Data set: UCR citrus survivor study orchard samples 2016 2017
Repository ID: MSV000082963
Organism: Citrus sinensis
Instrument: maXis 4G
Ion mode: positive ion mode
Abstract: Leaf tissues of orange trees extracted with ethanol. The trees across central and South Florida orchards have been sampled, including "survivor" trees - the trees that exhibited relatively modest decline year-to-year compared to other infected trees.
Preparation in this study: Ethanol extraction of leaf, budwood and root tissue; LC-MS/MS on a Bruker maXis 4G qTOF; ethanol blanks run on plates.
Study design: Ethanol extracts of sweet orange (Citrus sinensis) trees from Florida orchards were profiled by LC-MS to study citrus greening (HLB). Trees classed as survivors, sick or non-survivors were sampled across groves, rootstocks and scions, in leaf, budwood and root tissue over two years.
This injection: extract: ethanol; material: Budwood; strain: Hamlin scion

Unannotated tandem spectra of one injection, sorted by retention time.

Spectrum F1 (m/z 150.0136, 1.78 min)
BEGIN PEAKS
83.0843   12.1
91.0658   15.2
105.0329   16.1
121.0936   8.0
123.0234   17.0
126.0423   12.5
132.0008   9.4
150.0136   100.0
END PEAKS

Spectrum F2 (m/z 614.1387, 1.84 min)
BEGIN PEAKS
133.0949   19.1
177.0570   26.4
298.1227   20.8
317.0587   25.3
325.0712   24.7
347.0679   28.7
355.0820   22.5
379.0829   22.5
385.0903   23.0
387.0848   19.7
395.0417   19.1
413.0524   26.4
422.0759   19.7
429.0491   21.4
441.0481   36.5
458.1601   20.8
459.0713   34.3
479.0909   38.8
495.0646   27.0
497.1093   33.2
531.0803   49.4
577.1530   44.4
581.1322   36.0
595.1620   27.0
599.1371   100.0
600.1342   20.8
602.1077   24.7
614.1440   48.9
END PEAKS

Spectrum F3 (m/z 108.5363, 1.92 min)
BEGIN PEAKS
87.0024   95.6
95.9745   21.4
96.0084   100.0
105.0131   20.5
END PEAKS

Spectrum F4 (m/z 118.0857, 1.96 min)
BEGIN PEAKS
77.9297   9.4
102.0113   6.1
118.0878   100.0
END PEAKS

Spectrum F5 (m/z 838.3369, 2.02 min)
BEGIN PEAKS
78.0911   4.1
177.1004   6.0
178.0615   4.1
179.0878   9.0
200.0681   4.0
208.0801   6.6
225.0968   8.5
265.1129   4.0
285.1347   4.9
304.1168   5.2
345.0511   4.1
372.1581   5.3
388.1668   6.9
396.1698   4.6
441.1867   4.6
459.1982   6.1
617.5272   4.4
665.2520   6.1
691.2670   8.3
706.3224   5.0
745.0788   4.4
751.3066   5.2
765.9291   4.2
810.3522   15.5
811.3622   6.5
820.3351   14.3
821.2094   5.8
838.3377   100.0
END PEAKS

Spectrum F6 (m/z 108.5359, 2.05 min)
BEGIN PEAKS
86.0067   21.7
87.0042   100.0
93.9804   35.6
97.0079   20.9
98.0070   27.0
99.9462   18.3
END PEAKS

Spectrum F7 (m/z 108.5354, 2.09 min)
BEGIN PEAKS
87.0035   91.4
93.0202   19.3
96.0104   100.0
98.0116   17.9
END PEAKS

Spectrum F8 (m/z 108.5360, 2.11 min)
BEGIN PEAKS
86.0068   12.6
87.0038   100.0
95.0114   21.8
96.0093   12.1
99.0048   17.8
END PEAKS

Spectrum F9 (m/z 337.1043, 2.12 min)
BEGIN PEAKS
104.0675   3.9
117.0308   3.9
147.0425   4.4
177.0518   5.7
181.0128   3.8
207.0657   4.7
239.0383   4.1
258.8985   3.8
260.1409   4.3
266.0218   5.5
273.0367   4.4
281.0711   4.9
286.0767   3.9
294.9258   5.0
295.9113   8.5
296.0670   12.3
297.0949   3.8
305.0764   13.1
306.9609   3.9
312.9219   6.0
314.0793   5.5
316.0488   3.9
322.9818   5.4
325.9377   5.0
330.9415   4.1
335.0158   4.1
335.1435   4.7
337.1050   100.0
END PEAKS

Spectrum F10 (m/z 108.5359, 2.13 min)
BEGIN PEAKS
77.9986   32.1
87.0008   100.0
95.0137   46.9
96.0079   61.7
98.0155   40.7
END PEAKS

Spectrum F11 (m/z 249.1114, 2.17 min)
BEGIN PEAKS
85.0265   5.8
95.0839   5.2
99.9778   4.7
121.0321   3.8
129.0692   6.0
133.0444   3.9
133.0910   3.9
141.0689   8.0
143.0244   3.6
145.0387   3.6
145.0607   5.1
145.9557   3.9
156.0542   3.5
159.0805   16.5
171.0805   5.8
174.9955   5.0
178.9270   3.6
185.9295   3.5
187.0702   4.0
188.0701   4.6
189.0927   5.0
203.0852   3.5
204.0825   9.4
214.0633   5.6
217.0961   3.8
222.1164   3.8
233.9996   4.8
249.1089   100.0
END PEAKS

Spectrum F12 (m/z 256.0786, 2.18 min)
BEGIN PEAKS
104.9069   39.8
115.0505   29.6
140.9996   28.4
147.0535   31.8
162.0251   36.4
163.1136   26.1
168.0657   46.6
173.0107   30.7
178.0364   29.6
183.0406   26.1
187.0356   28.4
189.1334   78.4
201.0521   46.6
203.0327   43.2
207.1380   96.6
219.0181   46.6
220.9973   31.8
225.0724   33.0
229.0469   79.6
234.8985   29.6
234.9596   34.1
235.1004   47.7
242.9200   38.6
243.0821   27.3
244.0726   43.2
245.0014   51.1
252.9458   100.0
256.0775   30.7
END PEAKS

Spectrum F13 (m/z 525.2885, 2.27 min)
BEGIN PEAKS
131.9504   3.9
137.0606   3.9
163.0351   4.2
184.0750   3.8
204.0666   4.1
212.9099   3.9
228.1815   6.2
229.0807   3.8
235.1418   4.6
245.0819   7.0
245.1879   5.1
254.0543   4.9
267.0963   3.9
269.0943   3.8
310.0842   5.5
321.0674   4.1
348.1156   5.2
377.0424   4.5
408.9993   7.0
417.0727   4.5
431.9894   6.1
433.1086   4.9
447.1269   4.1
451.1660   5.2
457.2632   4.5
498.9935   3.9
519.1603   3.9
525.2872   100.0
END PEAKS

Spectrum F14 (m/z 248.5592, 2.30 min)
BEGIN PEAKS
85.0277   3.5
115.9604   3.8
135.0189   3.5
140.9818   3.1
143.0028   14.1
151.0383   100.0
152.0441   7.1
161.0152   5.5
163.0793   5.2
164.0414   3.8
177.0062   6.4
178.9572   4.4
179.0204   11.4
202.9933   3.6
203.0212   51.3
204.0031   3.5
204.0250   7.0
212.9270   6.3
221.0337   9.9
222.0326   3.5
235.0046   3.4
236.9718   3.5
237.0506   29.6
237.2561   3.9
239.1462   3.4
245.8161   3.4
246.0291   4.1
246.0572   11.5
END PEAKS

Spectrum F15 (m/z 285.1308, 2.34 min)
BEGIN PEAKS
105.0323   2.6
109.0274   2.7
125.0206   3.4
142.0620   2.3
143.0063   2.5
158.0687   2.6
161.0120   4.6
161.0820   2.5
179.0251   4.5
179.0544   2.5
181.0502   35.6
203.0171   5.4
215.0229   4.5
221.0280   2.7
221.2183   2.7
232.2565   3.3
252.0268   4.1
252.0540   17.2
260.9141   2.7
261.0416   5.3
261.0668   10.4
262.9495   2.5
263.0526   3.9
264.1081   3.1
267.0367   5.9
273.0828   4.4
283.1294   3.0
285.1302   100.0
END PEAKS

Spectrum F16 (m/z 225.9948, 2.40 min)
BEGIN PEAKS
105.0339   10.5
117.0027   13.6
138.9586   15.9
150.9786   10.0
156.0102   11.4
156.0583   8.2
156.9715   12.3
158.9704   5.0
158.9951   9.1
165.0543   11.8
168.0544   12.3
169.0726   13.2
171.0752   10.9
175.0359   32.7
175.9988   10.5
179.0360   14.1
184.9352   15.9
184.9692   100.0
185.9599   7.7
186.9728   10.9
193.9776   10.9
202.9797   19.5
207.0634   8.6
211.0445   11.8
213.0013   10.0
213.0547   10.0
214.0707   10.9
END PEAKS

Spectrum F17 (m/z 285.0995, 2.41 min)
BEGIN PEAKS
139.1110   40.3
149.1347   51.6
174.9575   38.7
175.1123   38.7
177.0101   48.4
179.1102   45.2
182.9957   38.7
188.0581   51.6
189.0067   43.6
199.0234   48.4
200.0682   38.7
207.0639   95.1
219.0239   30.6
219.1483   35.5
224.0711   51.6
227.0274   66.1
231.0111   48.4
233.0714   74.2
236.0802   48.4
242.0828   100.0
242.9457   35.5
259.1086   43.6
261.0330   33.9
262.0620   54.8
262.9539   35.5
273.0611   35.5
278.9271   48.4
285.0955   83.9
END PEAKS

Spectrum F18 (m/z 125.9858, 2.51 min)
BEGIN PEAKS
84.9593   100.0
102.9665   16.4
END PEAKS

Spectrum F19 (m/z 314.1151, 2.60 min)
BEGIN PEAKS
95.0424   12.8
105.0466   9.8
119.0186   12.8
119.0844   12.0
137.0516   9.4
149.0589   100.0
168.9886   9.8
173.0425   10.2
181.0940   9.0
187.0267   9.4
189.0203   12.4
202.0437   13.2
214.1792   9.8
218.0714   13.2
235.0113   9.8
248.0856   9.8
251.1239   17.7
254.1206   11.7
259.0850   10.2
260.1392   14.3
260.9319   13.2
266.1104   11.7
267.0660   9.4
274.0919   19.2
282.0941   10.2
285.1113   10.9
285.7739   15.4
303.0338   9.8
END PEAKS

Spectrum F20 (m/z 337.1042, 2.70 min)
BEGIN PEAKS
127.0417   3.2
127.0729   4.2
147.0423   3.8
157.0905   4.7
203.0715   4.6
207.0607   6.4
208.0723   3.0
219.0207   2.7
232.0921   4.3
233.0681   3.5
239.1182   3.8
243.1529   4.2
245.0651   12.3
249.9818   4.2
260.0999   3.2
263.0908   11.7
271.0532   4.0
273.0763   5.0
294.0737   3.1
294.8982   3.0
305.1329   2.8
312.9289   5.1
319.1156   3.2
324.0855   4.2
324.3167   4.2
328.0740   5.1
330.1426   3.1
337.1031   100.0
END PEAKS

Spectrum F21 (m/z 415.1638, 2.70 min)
BEGIN PEAKS
121.1026   2.8
141.0526   2.8
153.0165   2.6
162.0656   3.1
183.0336   3.4
189.0423   3.9
201.0452   3.9
206.8291   3.4
209.0490   4.7
210.0214   2.6
211.0226   2.6
215.0534   4.3
227.0578   18.4
228.0628   8.7
245.0718   49.6
246.0784   3.4
247.0632   3.4
249.0664   3.1
263.0052   2.8
263.0465   4.6
263.0806   73.9
264.0829   10.4
316.9712   2.7
341.1235   3.2
344.9879   3.1
376.0872   4.9
387.0389   2.6
415.1648   100.0
END PEAKS

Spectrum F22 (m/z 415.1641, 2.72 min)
BEGIN PEAKS
107.0853   5.9
133.0999   5.9
152.0771   7.5
177.0023   5.7
177.0531   5.9
183.0388   8.6
189.0629   6.3
199.0634   5.7
208.1172   6.1
209.0509   11.1
217.0828   5.7
227.0579   33.0
229.0918   7.7
244.9476   5.7
245.0697   40.3
246.0740   8.6
251.0204   5.9
263.0818   100.0
264.0792   8.6
269.0978   5.9
293.8545   7.2
324.1301   5.7
329.9343   6.6
348.1258   7.2
369.0012   8.1
401.1186   7.2
404.0574   7.7
415.1632   63.6
END PEAKS

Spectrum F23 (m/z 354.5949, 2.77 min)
BEGIN PEAKS
85.0281   16.3
129.0543   18.5
153.0200   42.4
177.0560   32.0
201.0043   9.9
201.0545   19.5
218.9889   9.6
237.0307   32.0
252.0433   14.0
259.0477   16.7
260.0349   9.4
273.1042   10.8
286.0509   12.8
291.0315   15.5
303.0859   68.0
304.0853   8.9
305.0786   9.4
317.0882   8.9
325.0754   64.3
325.2989   12.6
327.0228   9.6
333.9308   10.1
334.0830   85.4
334.1203   9.1
335.0818   9.1
337.0862   12.1
342.9945   9.1
343.0892   100.0
END PEAKS

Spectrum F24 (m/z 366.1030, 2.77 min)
BEGIN PEAKS
85.0298   8.7
129.0542   6.0
143.0003   7.4
147.0435   6.3
153.0173   52.6
175.0381   10.9
177.0555   34.4
179.0263   5.8
185.0119   8.5
189.0075   5.5
192.0101   5.5
201.0045   8.9
203.0201   8.4
207.0647   23.0
219.0163   19.1
221.0329   6.4
237.0296   12.4
259.0493   7.5
261.0546   9.0
291.0399   5.7
301.0689   10.5
303.0854   71.1
304.0891   13.5
325.0757   60.8
334.0806   80.2
343.0874   100.0
344.0245   7.9
359.0513   6.0
END PEAKS

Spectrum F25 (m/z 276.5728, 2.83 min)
BEGIN PEAKS
85.0285   12.9
89.0352   15.2
118.0042   19.4
133.0245   17.5
147.0444   33.2
149.0215   18.0
163.0770   15.7
175.0405   100.0
182.9949   13.8
185.0473   14.3
192.9204   12.4
203.0251   18.4
205.0272   16.1
207.0635   80.7
208.0453   12.9
213.2127   17.1
216.9393   24.9
221.0305   22.6
222.0478   30.9
231.0495   14.3
231.9333   29.0
234.9517   57.6
252.9563   44.2
254.9601   14.7
256.0572   36.4
257.9642   39.2
263.0397   27.7
265.0490   26.3
END PEAKS

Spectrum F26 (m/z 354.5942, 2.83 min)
BEGIN PEAKS
98.9744   24.6
121.0973   12.6
137.0927   15.3
166.8631   12.6
167.0693   53.5
168.0691   18.1
173.0614   15.3
175.0305   14.0
177.0060   12.6
177.0507   16.7
200.0058   14.4
201.0108   21.4
210.0732   14.0
219.0181   14.4
229.0697   15.3
243.0276   18.6
244.9876   16.3
246.0036   14.0
258.0518   30.2
263.0062   19.1
287.0643   13.0
299.0522   24.6
301.0698   100.0
302.0766   22.3
305.0277   15.8
305.1188   13.0
332.0948   15.8
349.0657   22.8
END PEAKS

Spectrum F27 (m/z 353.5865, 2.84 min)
BEGIN PEAKS
96.0517   12.3
112.9929   16.2
117.0308   13.7
127.0106   12.3
130.0604   12.7
132.0808   13.7
157.0646   13.2
158.9955   25.5
167.0702   31.9
171.0764   12.3
173.0005   16.2
177.0586   15.7
202.9842   12.7
203.0166   12.3
219.0211   15.7
240.0684   18.1
249.1306   13.7
251.0718   13.7
258.0553   14.2
275.0363   12.7
293.0639   14.2
301.0759   100.0
302.0671   16.2
325.0428   14.2
333.0756   55.4
334.0788   40.7
337.1127   20.6
347.1034   14.2
END PEAKS

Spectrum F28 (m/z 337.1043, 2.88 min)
BEGIN PEAKS
133.1019   4.3
137.0583   9.9
161.0627   4.8
167.0700   14.5
174.0004   4.3
177.0593   9.4
183.0442   5.1
194.0689   5.4
219.0770   5.1
222.0284   11.2
234.0600   4.5
253.1278   5.4
257.0371   4.5
262.0564   10.8
263.0119   8.1
277.0904   7.3
284.1093   4.5
284.1851   5.4
288.0032   5.3
291.0654   5.1
294.9145   9.1
301.0798   5.7
312.9288   4.6
313.0257   4.5
319.0823   4.5
320.0811   4.6
324.0982   5.1
337.1053   100.0
END PEAKS

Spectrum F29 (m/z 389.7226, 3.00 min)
BEGIN PEAKS
86.0962   18.3
109.0632   9.8
137.0967   12.3
140.0820   9.8
147.0785   9.1
164.0603   10.1
166.0957   11.7
179.0987   13.6
189.0370   10.1
207.0997   11.0
212.0890   12.6
219.0686   10.4
237.1333   12.9
251.0735   11.4
254.1547   12.6
309.0984   9.8
334.1826   16.4
340.1936   14.5
340.2183   15.8
349.1425   39.7
353.7719   16.4
354.2045   12.6
370.9440   10.4
375.7356   16.1
376.2317   13.6
377.2715   9.5
383.1803   10.4
389.7242   100.0
END PEAKS

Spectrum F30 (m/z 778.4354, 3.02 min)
BEGIN PEAKS
169.0931   1.3
194.1305   1.3
237.1451   1.7
299.1744   1.4
306.1938   3.6
353.1036   1.8
355.1177   1.3
389.1682   1.5
391.2077   1.2
460.1288   1.6
480.2274   2.2
509.8336   1.4
520.2648   1.4
549.2880   1.7
567.2952   1.8
577.2909   1.5
631.1945   2.0
646.6904   1.2
662.3826   1.6
680.3812   1.5
691.3029   3.0
717.1733   1.7
733.4041   1.6
750.4515   1.4
761.4206   1.4
762.4023   1.2
775.2784   1.3
778.4355   100.0
END PEAKS

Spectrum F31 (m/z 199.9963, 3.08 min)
BEGIN PEAKS
106.9807   10.7
124.9936   5.6
127.0769   24.3
135.9162   11.2
139.1158   12.2
141.9494   15.0
152.9560   13.5
158.0015   11.2
158.9469   9.8
158.9687   12.6
159.9407   10.3
176.0135   23.8
176.9764   63.1
194.9876   29.4
199.9982   100.0
END PEAKS

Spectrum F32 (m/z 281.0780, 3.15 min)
BEGIN PEAKS
105.0721   9.5
121.0994   8.2
137.0601   9.9
153.1309   8.2
171.9228   6.9
178.9525   7.9
185.0942   5.9
205.9162   6.6
216.0664   9.5
216.7477   13.2
220.1394   13.5
230.9059   6.9
232.9631   9.9
240.2697   5.9
247.1227   7.9
247.2561   8.2
248.0030   6.2
248.1362   11.8
250.0840   8.6
256.1499   7.6
256.9490   8.6
259.0078   9.5
259.0740   7.2
267.8910   13.2
269.9164   9.5
270.8683   10.9
273.6979   11.5
281.0818   100.0
END PEAKS

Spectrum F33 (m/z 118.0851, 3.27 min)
BEGIN PEAKS
89.0371   7.4
118.0850   100.0
END PEAKS

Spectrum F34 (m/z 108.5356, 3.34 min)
BEGIN PEAKS
78.0000   47.7
86.0095   72.7
87.0049   29.5
96.0105   100.0
106.9669   17.0
END PEAKS

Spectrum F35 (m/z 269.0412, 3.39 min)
BEGIN PEAKS
145.0904   4.2
160.0113   4.0
167.1386   3.6
183.0420   4.8
189.0124   4.6
190.8923   6.2
191.0239   3.6
198.9563   5.0
199.0958   3.2
211.0021   21.0
221.9285   4.0
229.0073   11.2
229.0840   6.8
236.9496   4.4
249.0867   3.8
251.2253   8.0
257.0708   3.8
259.9730   7.2
266.9440   4.0
269.0404   100.0
END PEAKS

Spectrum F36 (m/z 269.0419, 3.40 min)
BEGIN PEAKS
84.0901   4.1
114.9204   1.4
123.0411   2.6
140.9560   1.3
178.9999   1.9
180.0055   2.1
180.9526   4.5
188.9596   1.8
192.1047   2.3
194.9233   1.4
210.9992   11.4
212.0030   2.4
224.0496   2.7
229.0107   7.0
231.9312   1.9
232.9330   2.7
239.0563   3.1
239.8615   1.5
241.0733   2.5
247.0997   3.0
251.0750   2.7
255.9338   2.4
258.0276   2.3
259.0970   2.9
261.9277   2.5
264.8913   2.3
267.0975   1.8
269.0427   100.0
END PEAKS

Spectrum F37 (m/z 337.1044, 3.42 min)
BEGIN PEAKS
143.0135   3.3
159.8802   3.3
165.0687   4.6
168.0084   4.1
178.0509   4.2
189.0917   4.2
207.0662   4.1
219.0132   3.1
229.0886   3.1
239.0268   3.3
248.0509   5.2
250.1469   3.3
276.9095   4.8
285.2436   5.0
286.9302   3.9
290.0529   5.3
291.0754   3.7
294.9185   3.7
296.0768   3.3
305.0782   4.2
313.9258   3.5
316.1077   4.6
316.9194   4.1
319.1977   4.1
320.2050   4.1
335.0745   5.9
335.2158   3.5
337.1061   100.0
END PEAKS

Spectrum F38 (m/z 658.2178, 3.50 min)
BEGIN PEAKS
371.1533   27.0
389.1619   12.5
390.1659   10.5
405.1654   16.9
407.1516   17.5
415.1498   8.2
425.1655   10.2
428.1702   9.9
431.1727   7.6
433.1549   10.8
439.1735   8.7
449.1618   21.8
455.1726   10.6
465.1628   8.9
467.1772   29.9
468.1869   8.2
485.1845   100.0
486.1847   17.3
493.1773   11.7
503.1951   9.1
521.1711   12.3
589.1913   58.5
590.1961   17.4
607.2017   21.0
617.1948   20.3
618.1974   9.7
635.2009   95.3
636.2002   34.8
END PEAKS

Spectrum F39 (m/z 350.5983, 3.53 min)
BEGIN PEAKS
85.0238   7.2
98.9752   7.6
124.9922   8.4
137.0588   8.8
143.0015   8.6
171.9949   7.4
177.0072   10.0
179.0233   9.4
201.0527   14.1
203.0208   28.6
218.0686   12.9
221.0310   7.8
235.1512   8.0
251.0565   7.8
263.0587   23.7
272.0667   41.3
274.0594   8.2
281.0660   57.9
282.0807   11.5
289.0788   10.2
292.0728   8.6
293.0827   9.8
305.0649   8.2
315.0807   100.0
323.0584   9.0
324.0900   25.1
325.1100   28.6
326.1131   10.8
END PEAKS

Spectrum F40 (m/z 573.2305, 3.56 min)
BEGIN PEAKS
91.0743   14.3
109.0336   16.6
119.0918   14.7
166.0834   19.8
177.0535   19.8
276.1608   14.7
292.0719   18.9
299.1183   13.4
307.0972   12.4
318.2044   15.7
320.1649   12.4
325.1665   12.4
343.3593   16.6
349.1502   21.7
351.1136   16.1
375.0812   12.9
376.6776   18.4
417.1846   12.9
477.2026   15.2
503.5705   18.0
512.1276   12.9
513.1575   13.8
513.2278   16.1
526.5192   15.2
529.0988   16.6
529.2504   23.5
570.3541   14.3
573.2283   100.0
END PEAKS

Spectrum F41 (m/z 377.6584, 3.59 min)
BEGIN PEAKS
181.0666   1.0
204.0960   1.1
219.0648   1.1
258.0385   1.2
268.0603   1.3
283.1193   1.5
286.1013   1.1
304.1353   1.1
318.6584   1.0
319.1464   1.6
320.1341   1.5
321.1353   1.6
324.1307   1.1
329.8262   1.0
340.6616   2.3
353.6546   4.4
354.1499   5.1
354.6544   16.2
355.0884   1.0
355.1579   6.1
355.6527   1.2
360.1486   2.7
362.6572   5.5
363.1632   1.1
367.6660   2.5
369.1521   4.0
376.1196   1.3
377.6579   100.0
END PEAKS

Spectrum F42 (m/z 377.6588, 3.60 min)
BEGIN PEAKS
180.0616   2.0
191.0758   1.9
210.0467   1.7
212.0805   1.7
220.0850   2.2
240.0734   1.6
240.1068   1.5
280.0970   1.6
297.1216   2.3
305.1162   1.8
324.0789   1.9
326.2994   1.5
331.6519   2.6
332.1523   2.5
337.1061   1.8
340.6623   6.0
343.7114   1.7
345.1413   1.5
348.6711   1.7
354.6564   14.7
355.1604   2.5
358.1469   1.7
362.6518   2.5
364.1572   2.0
368.3989   1.8
368.6555   5.4
376.1370   2.1
377.6584   100.0
END PEAKS

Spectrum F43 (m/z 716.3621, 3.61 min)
BEGIN PEAKS
157.0966   4.9
167.0820   4.4
169.1331   20.4
185.0909   9.6
197.1289   14.8
254.1136   7.4
272.1192   7.3
282.1461   5.0
283.1490   3.8
351.1735   6.7
360.1974   8.3
369.1790   15.5
370.1828   7.9
454.2654   11.2
464.2461   6.7
482.2670   6.3
490.2581   4.0
500.2507   4.6
518.2629   10.6
519.2672   4.3
601.3333   3.4
629.3297   5.9
688.3616   3.7
696.3635   7.9
698.3557   12.7
699.3557   4.8
714.3833   58.6
716.3604   100.0
END PEAKS

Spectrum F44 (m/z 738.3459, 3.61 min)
BEGIN PEAKS
145.0246   7.8
201.0585   8.4
205.0408   8.2
223.0977   10.8
279.0662   6.9
323.1830   8.7
392.1023   7.1
474.0152   6.5
496.8255   9.7
521.6135   6.3
567.2578   8.0
571.7332   6.7
587.4437   6.5
622.5149   6.9
641.3249   6.7
664.3329   8.7
665.3400   7.4
677.0099   7.1
692.3390   41.6
693.3309   7.4
694.3307   10.2
706.8784   6.5
708.3746   12.8
720.3118   10.6
727.2378   6.5
735.8910   6.9
736.3666   100.0
738.3422   79.0
END PEAKS

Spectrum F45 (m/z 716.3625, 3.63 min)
BEGIN PEAKS
167.0452   13.8
169.1314   16.4
176.0779   13.8
187.0713   16.4
197.1283   36.2
225.1789   15.5
243.0811   14.2
263.1446   15.5
271.0714   12.5
282.1427   15.1
293.2474   15.5
329.0542   12.9
360.1912   15.1
369.1775   19.0
461.1919   14.2
518.2619   13.4
559.3228   14.7
560.1635   15.5
575.8140   15.5
597.3060   19.0
614.3445   14.7
619.6417   14.7
649.0277   14.2
668.0165   13.4
689.3594   14.2
689.6050   12.9
696.3797   19.4
714.3820   100.0
END PEAKS

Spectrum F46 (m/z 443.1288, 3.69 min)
BEGIN PEAKS
143.0039   12.9
147.0434   18.1
189.0057   12.2
223.0267   13.9
286.0678   30.3
289.0764   23.3
295.0714   31.7
304.0739   19.2
313.0803   18.1
347.1001   29.3
349.1107   16.7
352.0830   17.4
353.1006   37.3
354.0974   18.5
361.0892   23.0
362.0990   100.0
363.2498   12.2
366.1212   13.6
367.0984   20.9
371.3501   13.6
376.0895   13.2
385.1050   19.2
391.1031   18.5
421.1212   14.6
434.1270   35.2
434.2107   13.9
437.3631   12.5
443.1335   15.0
END PEAKS

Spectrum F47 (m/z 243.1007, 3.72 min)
BEGIN PEAKS
128.9884   10.3
131.0501   14.1
132.0499   8.0
159.0405   8.0
167.0405   13.3
167.0893   7.6
175.0366   9.5
176.0472   11.0
185.0602   5.7
187.1059   9.9
189.0547   16.7
190.0937   12.2
193.9469   12.5
203.0741   6.5
213.0557   8.7
217.1617   8.0
217.9857   7.6
230.9330   12.2
237.0407   7.6
239.9103   16.0
243.1042   100.0
END PEAKS

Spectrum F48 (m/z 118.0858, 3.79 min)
BEGIN PEAKS
113.9719   14.3
118.0846   100.0
END PEAKS

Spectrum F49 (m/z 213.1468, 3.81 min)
BEGIN PEAKS
107.0843   4.5
109.1021   5.0
120.9837   4.0
121.0178   3.7
124.9679   3.4
125.9904   7.9
131.9748   3.1
133.9759   4.8
136.9835   3.4
142.9821   14.0
143.9990   6.7
149.9367   1.9
151.1347   5.0
162.0029   4.8
171.0338   5.3
172.9664   7.5
177.1238   5.9
185.0087   4.4
188.9744   2.6
190.0117   5.0
196.0522   3.3
207.0172   2.8
213.1453   100.0
END PEAKS

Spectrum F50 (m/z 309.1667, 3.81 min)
BEGIN PEAKS
121.0990   6.5
161.0252   16.3
165.0333   6.2
171.0188   3.7
176.0087   5.6
195.0184   6.8
196.1245   6.8
200.9425   5.9
218.8701   9.6
231.0209   4.8
232.9738   4.8
233.1565   5.4
241.9155   6.2
244.0874   6.2
251.0299   5.4
260.0920   9.6
261.0975   4.8
264.7580   5.1
264.9091   4.8
287.0867   3.4
292.9221   9.6
294.9100   3.4
298.8961   3.4
309.1648   100.0
END PEAKS

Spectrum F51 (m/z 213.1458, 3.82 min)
BEGIN PEAKS
84.9617   9.5
125.9904   6.1
140.0423   5.5
142.9071   4.2
142.9311   2.1
142.9852   6.7
143.1171   3.0
143.9942   6.1
144.9992   4.9
147.9890   3.4
149.9382   2.1
150.0605   5.1
158.9688   2.7
162.0060   18.3
163.9604   4.5
167.0110   4.3
172.1044   4.2
172.9728   5.2
178.0217   3.0
183.0843   3.7
187.0411   3.0
189.1380   4.9
190.0031   6.4
197.0087   3.1
200.9518   3.7
204.0441   3.0
213.1457   100.0
END PEAKS
